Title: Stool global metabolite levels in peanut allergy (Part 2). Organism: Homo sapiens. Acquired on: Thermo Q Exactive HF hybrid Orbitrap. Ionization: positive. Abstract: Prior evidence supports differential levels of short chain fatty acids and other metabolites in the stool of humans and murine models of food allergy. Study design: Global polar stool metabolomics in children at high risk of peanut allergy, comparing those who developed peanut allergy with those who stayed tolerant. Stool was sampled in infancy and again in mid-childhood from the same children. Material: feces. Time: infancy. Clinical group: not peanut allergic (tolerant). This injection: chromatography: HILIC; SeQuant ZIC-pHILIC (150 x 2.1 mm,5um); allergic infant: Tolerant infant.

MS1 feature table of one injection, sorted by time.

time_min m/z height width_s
5.56 196.098 1.7e5 20
5.56 224.092 1.5e5 14
5.56 217.107 1.4e5 17
5.56 72.081 1.3e5 10
5.56 119.061 1.3e5 14
5.56 195.087 1.3e5 14
5.56 222.098 1.3e5 24
5.56 102.092 1.2e5 4
5.56 183.102 1.1e5 20
5.56 188.129 1.0e5 14
5.58 253.117 2.9e5 45
5.58 211.108 1.4e5 28
5.58 237.086 1.3e5 37
5.58 124.026 1.1e5 10
5.61 377.144 3.4e5 22
5.61 197.092 2.2e5 28
5.61 316.186 1.8e5 55
5.61 211.119 1.6e5 18
5.61 177.076 1.5e5 10
5.61 248.133 1.3e5 28
5.61 123.990 1.1e5 20
5.61 124.057 1.0e5 20
5.61 277.110 9.8e4 27
5.63 230.158 6.4e5 29
5.63 144.983 5.6e5 32
5.63 224.060 2.1e5 24
5.63 102.056 2.1e5 17
5.63 214.048 1.2e5 11
5.63 243.135 1.1e5 13
5.63 150.055 1.1e5 7
5.65 234.154 3.6e5 10
5.65 146.981 2.5e5 13
5.65 316.188 1.9e5 45
5.65 114.055 1.4e5 18
5.68 176.092 5.9e5 26
5.68 377.147 2.8e5 14
5.68 185.093 2.6e5 26
5.68 280.139 2.1e5 19
5.68 72.082 1.7e5 7
5.68 157.086 1.7e5 10
5.68 331.199 1.6e5 44
5.68 222.079 1.6e5 28
5.68 199.108 1.6e5 28
5.68 128.082 1.6e5 17
5.68 313.084 1.4e5 23
5.68 214.090 1.4e5 6
5.68 148.097 1.2e5 13
5.68 277.112 1.1e5 21
5.70 135.102 5.8e5 39
5.70 206.082 4.7e5 14
5.70 216.087 2.5e5 10
5.70 213.099 2.0e5 18
5.70 331.196 1.8e5 48
5.70 99.045 1.4e5 32
5.70 177.076 1.2e5 7
5.70 90.092 1.2e5 20
5.70 127.050 1.2e5 10
5.70 248.148 1.1e5 54
5.70 365.194 1.0e5 28
5.70 239.101 1.0e5 14
5.70 269.112 1.0e5 21
5.73 169.061 2.2e5 21
5.73 137.071 1.5e5 14
5.73 246.132 1.5e5 20
5.75 265.146 2.8e5 9
5.75 241.116 2.2e5 14
5.75 150.078 1.4e5 21
5.75 206.103 1.3e5 22
5.75 313.087 1.2e5 23
5.75 131.071 1.1e5 20
5.77 152.129 1.5e5 15
5.77 150.078 1.3e5 14
5.82 189.170 1.3e5 19
5.84 216.087 2.8e5 24
5.84 199.083 1.9e5 46
5.84 70.066 1.3e5 15
5.84 293.151 1.1e5 48
5.84 175.061 1.0e5 16
5.84 218.139 9.6e4 30
5.86 114.055 3.4e5 28
5.86 286.175 1.7e5 51
5.86 137.071 1.6e5 11
5.86 234.077 1.6e5 29
5.86 131.071 1.5e5 11
5.86 215.103 1.3e5 21
5.86 117.066 1.2e5 16
5.88 224.092 6.4e5 22
5.88 241.117 4.3e5 21
5.88 170.049 2.0e5 30
5.88 227.103 1.9e5 54
5.88 234.078 1.7e5 22
5.88 276.136 1.4e5 23
5.88 141.055 1.3e5 62
5.88 197.067 9.7e4 19
5.91 211.106 5.9e5 28
5.91 86.097 3.4e5 29
5.91 72.082 3.1e5 9
5.91 230.103 2.5e5 21
5.91 204.087 2.1e5 26
5.91 236.114 2.0e5 21
